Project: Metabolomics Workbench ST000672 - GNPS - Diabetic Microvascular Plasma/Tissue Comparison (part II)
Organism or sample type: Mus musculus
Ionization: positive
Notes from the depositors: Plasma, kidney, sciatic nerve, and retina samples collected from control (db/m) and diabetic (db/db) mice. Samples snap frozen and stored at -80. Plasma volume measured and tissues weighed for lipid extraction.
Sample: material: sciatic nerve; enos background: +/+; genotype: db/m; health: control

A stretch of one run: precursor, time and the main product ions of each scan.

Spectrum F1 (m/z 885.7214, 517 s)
> 184.0761 = 3
> 339.2887 = 11
> 340.2899 = 10
> 423.3813 = 7
> 424.3815 = 12
> 425.3913 = 5
> 426.3953 = 4
> 452.4218 = 2
> 504.3381 = 2
> 574.5241 = 4
> 588.4595 = 3
> 661.6098 = 3
> 687.6028 = 3
> 687.6275 = 6
> 688.6288 = 47
> 706.6324 = 13
> 825.5832 = 7
> 826.5455 = 10
> 867.7473 = 4
> 868.6947 = 3
> 882.8231 = 2
> 885.7148 = 100

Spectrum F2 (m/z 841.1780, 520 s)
> 184.0731 = 17
> 264.2683 = 16
> 292.3002 = 17
> 642.6517 = 13
> 643.6609 = 3
> 644.6618 = 2
> 660.6628 = 40
> 661.6697 = 13
> 678.6762 = 8
> 778.6105 = 3
> 781.6271 = 2
> 815.7004 = 6
> 822.7147 = 100
> 823.7187 = 32
> 837.6817 = 14
> 841.1675 = 5

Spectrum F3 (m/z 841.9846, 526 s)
> 184.0736 = 5
> 264.2689 = 11
> 265.2722 = 6
> 643.6561 = 11
> 660.6631 = 6
> 661.6670 = 38
> 679.6779 = 5
> 823.7187 = 100

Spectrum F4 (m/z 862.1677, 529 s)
> 184.0740 = 47
> 185.0782 = 12
> 186.0772 = 11
> 504.3540 = 5
> 547.4688 = 11
> 573.4887 = 16
> 576.4980 = 5
> 600.5043 = 6
> 664.6389 = 6
> 675.6318 = 6
> 676.6297 = 16
> 676.6818 = 7
> 677.6351 = 13
> 826.7137 = 10
> 827.7171 = 7
> 844.6652 = 9
> 845.6873 = 9
> 845.7170 = 7
> 852.6562 = 32
> 853.6472 = 27
> 858.6868 = 5
> 862.1698 = 100

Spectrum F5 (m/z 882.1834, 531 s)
> 146.9820 = 6
> 184.0730 = 29
> 502.3313 = 4
> 676.6132 = 3
> 676.6270 = 7
> 689.6387 = 4
> 698.6115 = 25
> 709.5989 = 11
> 710.6038 = 7
> 740.6589 = 21
> 741.6681 = 10
> 822.6014 = 33
> 823.5568 = 12
> 823.5931 = 4
> 823.6177 = 6
> 833.6064 = 8
> 834.5993 = 10
> 845.6702 = 6
> 866.6618 = 7
> 870.6926 = 100
> 871.6965 = 69
> 872.7097 = 10

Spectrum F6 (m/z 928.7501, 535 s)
> 184.0732 = 8
> 825.5638 = 4
> 868.6038 = 22
> 870.6889 = 100
> 928.7433 = 22

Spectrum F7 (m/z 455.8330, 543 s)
> 86.0990 = 3
> 321.2094 = 100
> 407.3152 = 15
> 455.8299 = 32

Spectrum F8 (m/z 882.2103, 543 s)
> 184.0721 = 9
> 872.7053 = 57
> 873.7115 = 100
> 874.7143 = 56
> 875.7145 = 2

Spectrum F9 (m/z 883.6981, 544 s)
> 184.0728 = 11
> 689.6384 = 2
> 711.6203 = 9
> 835.6157 = 13
> 872.7078 = 100
> 873.7086 = 12
> 883.6942 = 23

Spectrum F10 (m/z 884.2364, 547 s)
> 184.0724 = 23
> 504.3437 = 3
> 689.6404 = 3
> 711.6248 = 9
> 712.6282 = 7
> 835.6125 = 15
> 836.6180 = 12
> 872.7067 = 100
> 873.7113 = 97
> 874.7143 = 7

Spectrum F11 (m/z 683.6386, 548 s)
> 264.2640 = 11
> 265.2528 = 3
> 312.2560 = 5
> 383.3224 = 4
> 383.3383 = 4
> 384.3469 = 10
> 409.3451 = 12
> 411.3501 = 6
> 411.3941 = 5
> 412.3684 = 8
> 412.3927 = 6
> 466.3954 = 2
> 648.5983 = 100
> 666.4684 = 20
> 683.6296 = 53

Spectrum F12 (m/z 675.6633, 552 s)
> 360.3518 = 26
> 640.6262 = 100
> 658.6372 = 3
> 675.6633 = 10

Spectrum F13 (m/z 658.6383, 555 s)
> 360.3529 = 14
> 640.6250 = 100
> 658.6427 = 43

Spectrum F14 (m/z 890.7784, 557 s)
> 261.2193 = 2
> 573.4848 = 13
> 575.4998 = 11
> 576.5062 = 5
> 577.5116 = 18
> 589.4781 = 2
> 590.4817 = 6
> 591.4928 = 19
> 592.5001 = 4
> 593.5038 = 7
> 599.5018 = 10
> 601.5184 = 9
> 602.5168 = 2
> 603.5307 = 13
> 616.4991 = 3
> 617.5068 = 10
> 618.5115 = 2
> 619.5200 = 5
> 837.7258 = 4
> 855.7408 = 49
> 873.7440 = 10
> 890.7723 = 100

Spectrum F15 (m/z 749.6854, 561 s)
> 88.1153 = 2
> 184.0726 = 10
> 337.2737 = 5
> 339.2905 = 10
> 340.2953 = 10
> 427.4128 = 2
> 428.4284 = 2
> 449.3978 = 14
> 450.3965 = 12
> 451.4179 = 2
> 452.4217 = 7
> 577.5052 = 3
> 578.5202 = 9
> 634.5865 = 31
> 651.5217 = 2
> 714.6487 = 100
> 732.6469 = 20
> 749.6848 = 65

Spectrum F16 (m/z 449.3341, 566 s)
> 59.0628 = 56
> 269.2346 = 1
> 336.1830 = 3
> 350.3383 = 2
> 390.2389 = 2
> 411.2628 = 1
> 449.3405 = 100

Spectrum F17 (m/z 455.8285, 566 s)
> 86.0962 = 2
> 163.0167 = 2
> 319.1933 = 3
> 320.1928 = 3
> 321.2088 = 100
> 339.2215 = 3
> 407.3181 = 21
> 455.8300 = 41

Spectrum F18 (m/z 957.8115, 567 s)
> 59.0630 = 1
> 184.0729 = 4
> 870.6907 = 17
> 874.7120 = 4
> 886.7066 = 1
> 897.6470 = 1
> 898.7276 = 2
> 899.7239 = 44
> 957.8109 = 100

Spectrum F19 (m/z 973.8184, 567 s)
> 184.0728 = 10
> 872.7079 = 100
> 886.7231 = 50

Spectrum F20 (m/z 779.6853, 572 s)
> 59.0625 = 3
> 221.0465 = 3
> 222.0498 = 3
> 237.0397 = 2
> 473.3336 = 3
> 474.3311 = 6
> 482.4311 = 2
> 506.3854 = 2
> 506.4174 = 2
> 507.4405 = 2
> 508.4449 = 3
> 519.4377 = 4
> 547.4705 = 3
> 548.4754 = 2
> 552.4999 = 4
> 577.5281 = 2
> 606.5560 = 3
> 664.6001 = 2
> 726.6093 = 3
> 744.6232 = 29
> 762.6456 = 6
> 779.6799 = 100

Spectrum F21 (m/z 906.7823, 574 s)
> 573.4841 = 2
> 575.4969 = 3
> 576.5063 = 3
> 577.5168 = 10
> 587.5022 = 3
> 589.5120 = 4
> 591.5350 = 3
> 601.5175 = 2
> 603.5297 = 2
> 605.5386 = 2
> 606.5083 = 4
> 607.5062 = 10
> 615.5293 = 4
> 617.5538 = 2
> 632.5311 = 2
> 633.5096 = 6
> 634.5422 = 2
> 635.5508 = 3
> 871.7744 = 11
> 889.6863 = 6
> 889.7543 = 4
> 906.7911 = 100

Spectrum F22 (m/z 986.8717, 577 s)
> 88.1121 = 4
> 184.0724 = 3
> 313.2761 = 1
> 339.2856 = 1
> 504.3290 = 1
> 551.4741 = 1
> 551.5006 = 2
> 873.7102 = 2
> 873.7405 = 1
> 885.7171 = 1
> 886.7031 = 1
> 886.7328 = 1
> 887.7330 = 4
> 896.7255 = 2
> 898.7108 = 4
> 898.7460 = 1
> 899.7235 = 25
> 926.6519 = 1
> 952.7903 = 1
> 969.6306 = 2
> 969.6701 = 1
> 986.8625 = 100

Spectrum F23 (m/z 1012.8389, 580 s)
> 311.2591 = 2
> 313.2739 = 11
> 341.3027 = 2
> 409.2929 = 1
> 427.3054 = 4
> 429.3182 = 2
> 549.4793 = 3
> 551.5016 = 10
> 577.5214 = 4
> 595.5302 = 1
> 711.5963 = 3
> 739.5948 = 1
> 739.6210 = 1
> 832.8018 = 3
> 850.8123 = 5
> 850.8498 = 1
> 870.7164 = 2
> 872.7057 = 4
> 922.7419 = 2
> 925.7470 = 3
> 995.8555 = 2
> 1012.8426 = 100

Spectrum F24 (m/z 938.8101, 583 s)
> 88.1136 = 11
> 184.0745 = 2
> 601.5131 = 1
> 878.7297 = 1
> 879.6331 = 2
> 893.7341 = 1
> 938.8039 = 100

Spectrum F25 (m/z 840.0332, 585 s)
> 88.1138 = 100
> 89.1152 = 22
> 184.0699 = 35
> 531.4413 = 45
> 547.4497 = 15
> 551.4910 = 26
> 552.5060 = 54
> 561.4827 = 36
> 565.4629 = 21
> 565.5183 = 16
> 577.5234 = 16
> 579.5107 = 32
> 579.5345 = 26
> 580.5136 = 34
> 589.5176 = 16
> 656.6320 = 50
> 774.5302 = 18
> 774.5714 = 12
> 780.5576 = 12
> 780.6069 = 18
> 780.6384 = 18
> 822.7637 = 60

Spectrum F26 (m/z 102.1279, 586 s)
> 58.0684 = 11
> 60.0480 = 72
> 60.0842 = 30
> 72.0836 = 2
> 74.0988 = 6
> 102.1292 = 100

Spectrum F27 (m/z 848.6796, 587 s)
> 74.0985 = 1
> 100.1130 = 3
> 184.0728 = 3
> 547.4641 = 1
> 548.4709 = 1
> 549.4722 = 1
> 549.4960 = 1
> 550.4842 = 1
> 551.4843 = 1
> 573.4816 = 1
> 575.4958 = 4
> 576.4990 = 3
> 577.4996 = 2
> 663.6240 = 2
> 760.5726 = 1
> 761.5830 = 10
> 790.6127 = 1
> 831.6993 = 2
> 845.9723 = 1
> 848.6817 = 100

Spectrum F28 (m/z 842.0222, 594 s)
> 184.0730 = 100
> 522.4374 = 5
> 768.7172 = 6
> 809.7587 = 3
> 823.7411 = 19
> 824.7596 = 15
> 827.6854 = 3

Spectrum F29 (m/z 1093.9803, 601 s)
> 264.2680 = 3
> 630.6144 = 7
> 631.6190 = 11
> 648.6271 = 6
> 649.6302 = 10
> 1058.9185 = 2
> 1075.9241 = 100

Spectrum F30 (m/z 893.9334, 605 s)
> 88.1133 = 100
> 89.1161 = 31
> 116.1454 = 3
> 606.5397 = 4
